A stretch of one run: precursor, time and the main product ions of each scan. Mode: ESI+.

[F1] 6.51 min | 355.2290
98.0248 / 1.00; 116.0351 / 0.28; 121.0658 / 0.16; 149.0266 / 0.68; 170.1225 / 0.27; 180.1030 / 0.59; 181.1062 / 0.12; 198.1170 / 0.21; 211.0783 / 0.11; 228.1594 / 0.28; 256.1535 / 0.45; 256.1686 / 0.23; 297.0312 / 0.19; 297.0430 / 0.72

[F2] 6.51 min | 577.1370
149.0251 / 0.25; 179.0327 / 0.54; 179.0414 / 0.17; 207.0678 / 0.57; 229.0506 / 0.31; 265.1082 / 0.49; 363.1076 / 1.00; 364.1109 / 0.14; 385.0914 / 0.48; 403.0930 / 0.15; 413.1255 / 0.28; 461.1454 / 0.25; 473.1116 / 0.38; 479.1551 / 0.35

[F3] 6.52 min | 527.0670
207.0630 / 0.04; 215.0537 / 1.00; 216.0580 / 0.05; 216.1272 / 0.10; 251.0952 / 0.04; 265.1056 / 0.13; 265.1176 / 0.08; 281.0995 / 0.04; 335.2228 / 0.17

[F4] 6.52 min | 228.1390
91.0535 / 0.08; 105.0333 / 0.10; 128.0651 / 0.07; 129.0712 / 0.05; 131.0846 / 0.05; 141.0710 / 0.07; 143.0859 / 0.07; 153.0757 / 0.06; 154.0896 / 0.06; 168.0962 / 0.07; 170.1047 / 0.08; 172.1168 / 0.05; 185.1210 / 1.00; 186.1235 / 0.08

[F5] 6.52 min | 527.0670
149.0232 / 0.03; 207.0646 / 0.04; 215.0532 / 1.00; 216.0568 / 0.05; 216.1239 / 0.05; 265.1096 / 0.13; 335.2217 / 0.15

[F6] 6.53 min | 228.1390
77.0392 / 0.07; 91.0564 / 0.19; 105.0339 / 0.18; 128.0649 / 0.10; 141.0680 / 0.15; 141.0755 / 0.09; 153.0711 / 0.09; 155.0887 / 0.29; 168.0956 / 0.13; 170.0960 / 0.12; 171.1072 / 0.08; 183.1179 / 0.10; 185.1211 / 1.00; 186.1298 / 0.19

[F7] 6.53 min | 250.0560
77.0398 / 0.08; 103.0546 / 0.43; 104.0575 / 0.03; 121.0296 / 0.05; 130.0300 / 0.12; 149.0237 / 0.19; 176.0627 / 0.07; 177.0698 / 0.12; 178.0776 / 0.03; 204.0814 / 0.21; 205.0673 / 0.27; 232.0767 / 1.00; 233.0806 / 0.13

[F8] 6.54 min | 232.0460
103.0603 / 0.05; 151.0538 / 0.05; 154.0663 / 0.14; 176.0623 / 0.09; 177.0690 / 0.10; 202.0650 / 0.06; 203.0699 / 0.05; 203.0796 / 0.09; 204.0812 / 1.00; 205.0841 / 0.08; 215.0879 / 0.06; 218.0761 / 0.04

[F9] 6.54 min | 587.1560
149.0240 / 0.47; 157.0462 / 0.05; 157.0546 / 0.06; 189.0538 / 0.11; 207.0656 / 1.00; 247.0970 / 0.13; 265.1064 / 0.07; 277.0725 / 0.04; 335.1169 / 0.04; 355.0750 / 0.05; 355.0879 / 0.04; 413.1217 / 0.07; 529.1347 / 0.05; 587.1584 / 0.34

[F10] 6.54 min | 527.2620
207.0679 / 0.04; 215.0535 / 1.00; 216.0568 / 0.03; 335.2201 / 0.11

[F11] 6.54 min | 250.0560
77.0376 / 0.07; 103.0538 / 0.47; 103.0606 / 0.14; 130.0298 / 0.16; 149.0251 / 0.14; 176.0631 / 0.07; 177.0698 / 0.14; 178.0797 / 0.06; 195.0826 / 0.06; 204.0815 / 0.24; 205.0651 / 0.27; 206.0719 / 0.06; 232.0769 / 1.00; 233.0830 / 0.13

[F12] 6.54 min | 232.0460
119.0836 / 0.05; 127.0546 / 0.12; 135.0898 / 0.05; 154.0641 / 0.18; 174.0963 / 0.08; 176.0597 / 0.07; 176.0707 / 0.05; 177.0651 / 0.05; 177.0766 / 0.07; 202.0720 / 0.08; 203.0727 / 0.18; 204.0809 / 1.00; 205.0769 / 0.13; 217.0827 / 0.08

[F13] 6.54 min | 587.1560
149.0245 / 0.51; 150.0291 / 0.04; 157.0506 / 0.09; 189.0559 / 0.21; 207.0667 / 1.00; 208.0711 / 0.12; 247.0983 / 0.14; 247.1077 / 0.06; 265.1093 / 0.10; 277.0731 / 0.04; 305.0648 / 0.05; 309.2062 / 0.03; 335.1143 / 0.04; 355.0829 / 0.15

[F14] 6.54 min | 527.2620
207.0662 / 0.03; 215.0533 / 1.00; 216.1216 / 0.04; 265.1080 / 0.05; 335.2204 / 0.16

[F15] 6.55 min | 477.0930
103.0546 / 0.09; 117.0675 / 0.09; 120.0812 / 1.00; 120.0906 / 0.17; 125.1001 / 0.10; 149.0226 / 0.34; 166.0842 / 0.17; 207.0643 / 0.24; 207.0745 / 0.19; 265.1069 / 0.37; 287.1264 / 0.09; 306.2306 / 0.09; 396.1832 / 0.12; 460.3384 / 0.11

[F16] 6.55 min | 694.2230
143.0336 / 1.00; 149.0245 / 0.60; 150.0311 / 0.05; 187.0577 / 0.08; 187.0660 / 0.09; 237.0783 / 0.06; 247.1095 / 0.07; 281.1043 / 0.14; 335.0778 / 0.17; 336.0854 / 0.05; 379.1063 / 0.37; 380.1114 / 0.06; 423.1278 / 0.11; 473.1508 / 0.28

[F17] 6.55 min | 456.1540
149.0234 / 0.18; 189.0552 / 0.06; 207.0658 / 0.47; 208.0712 / 0.03; 216.0604 / 0.04; 265.1076 / 1.00; 266.1121 / 0.11; 277.0694 / 0.06; 335.1147 / 0.04; 421.1560 / 0.04

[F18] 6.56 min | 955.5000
435.3285 / 0.20; 437.3393 / 0.13; 453.3386 / 1.00; 454.3403 / 0.22; 471.3463 / 0.56; 472.3600 / 0.17; 611.3607 / 0.13; 612.3617 / 0.08; 617.4136 / 0.04; 629.3693 / 0.06; 629.3896 / 0.09; 631.3904 / 0.04; 647.3743 / 0.05; 809.4324 / 0.06

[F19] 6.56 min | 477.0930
103.0532 / 0.18; 120.0827 / 1.00; 149.0249 / 0.25; 207.0596 / 0.13; 207.0679 / 0.22; 235.1793 / 0.12; 265.1098 / 0.68; 265.1209 / 0.17; 277.2186 / 0.14; 395.2002 / 0.12; 395.2847 / 0.11; 437.1635 / 0.15; 460.2115 / 0.12; 460.2544 / 0.18

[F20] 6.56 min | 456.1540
149.0240 / 0.19; 189.0567 / 0.07; 207.0658 / 0.49; 208.0684 / 0.03; 215.0532 / 0.09; 265.1073 / 1.00; 266.1117 / 0.10; 277.0750 / 0.06; 335.1110 / 0.03

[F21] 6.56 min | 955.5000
435.3319 / 0.18; 437.3428 / 0.93; 453.3399 / 1.00; 454.3295 / 0.17; 454.3470 / 0.23; 455.3599 / 0.20; 461.1465 / 0.13; 471.3517 / 0.64; 472.3535 / 0.13; 611.3504 / 0.13; 612.3685 / 0.15; 629.3585 / 0.14; 631.3814 / 0.16; 955.4871 / 0.24

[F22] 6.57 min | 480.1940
149.0246 / 0.51; 170.1175 / 0.04; 189.0559 / 0.13; 207.0662 / 1.00; 208.0695 / 0.05; 228.1576 / 0.04; 247.0955 / 0.04; 265.1078 / 0.59; 266.1119 / 0.05

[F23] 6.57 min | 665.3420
120.0670 / 0.13; 146.0584 / 0.08; 180.1393 / 0.06; 208.1362 / 0.22; 226.1533 / 0.06; 231.1523 / 0.21; 259.1458 / 1.00; 260.1502 / 0.08; 295.1694 / 0.11; 327.2090 / 0.15; 353.1878 / 0.06; 440.2208 / 0.15; 647.3398 / 0.08; 665.3397 / 0.08

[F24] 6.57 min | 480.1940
149.0237 / 0.45; 170.1188 / 0.06; 189.0561 / 0.15; 207.0660 / 1.00; 208.0722 / 0.08; 228.1613 / 0.07; 247.1007 / 0.07; 265.1084 / 0.81; 266.1122 / 0.09

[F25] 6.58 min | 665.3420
120.0642 / 0.16; 146.0638 / 0.26; 207.0673 / 0.10; 208.1357 / 0.34; 226.1446 / 0.12; 231.1517 / 0.24; 259.1455 / 1.00; 265.1097 / 0.10; 295.1695 / 0.23; 353.1899 / 0.18; 440.2218 / 0.21; 456.2898 / 0.09; 461.1462 / 0.11; 484.2827 / 0.14

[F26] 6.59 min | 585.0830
149.0198 / 0.28; 149.0278 / 0.32; 157.0463 / 0.22; 157.0541 / 0.24; 207.0647 / 0.51; 207.0722 / 0.41; 265.1081 / 0.41; 352.9994 / 0.20; 355.0820 / 0.28; 356.0835 / 0.19; 413.1274 / 0.55; 414.1276 / 1.00; 451.1956 / 0.19; 465.1378 / 0.31

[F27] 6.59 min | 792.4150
116.0706 / 0.07; 146.0599 / 0.05; 247.1081 / 0.13; 265.1180 / 0.05; 268.1928 / 0.03; 380.1796 / 0.05; 392.1688 / 0.04; 410.1722 / 1.00; 411.1744 / 0.16; 525.2349 / 0.67; 526.2401 / 0.24; 659.3432 / 0.05; 677.3564 / 0.06; 792.4148 / 0.08

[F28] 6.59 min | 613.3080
120.0825 / 0.45; 146.0583 / 0.06; 184.1689 / 0.05; 207.0657 / 0.17; 207.0782 / 0.06; 212.1674 / 0.44; 221.0933 / 1.00; 222.0970 / 0.16; 251.0863 / 0.10; 265.1131 / 0.08; 342.2422 / 0.07; 399.1151 / 0.05; 432.2564 / 0.08; 456.2589 / 0.05

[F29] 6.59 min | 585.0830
112.1131 / 0.12; 149.0235 / 0.23; 189.0479 / 0.11; 207.0649 / 1.00; 208.0670 / 0.13; 265.1106 / 0.50; 288.1394 / 0.11; 355.0808 / 0.21; 413.1196 / 0.30; 414.1270 / 0.55; 420.9757 / 0.11; 423.3780 / 0.12; 469.0772 / 0.12; 484.5651 / 0.11

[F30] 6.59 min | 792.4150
116.0706 / 0.08; 146.0611 / 0.07; 247.1087 / 0.21; 265.1189 / 0.08; 268.1893 / 0.05; 382.1743 / 0.05; 392.1628 / 0.05; 410.1727 / 1.00; 411.1764 / 0.21; 525.2379 / 0.79; 526.2411 / 0.17; 659.3512 / 0.06; 677.3600 / 0.07; 792.4101 / 0.12

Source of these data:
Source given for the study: cover crops
Preparation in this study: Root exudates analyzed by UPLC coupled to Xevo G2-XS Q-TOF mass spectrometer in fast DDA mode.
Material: root exudate
Title: CoverCrop RootExudates LCMS/MS DDA
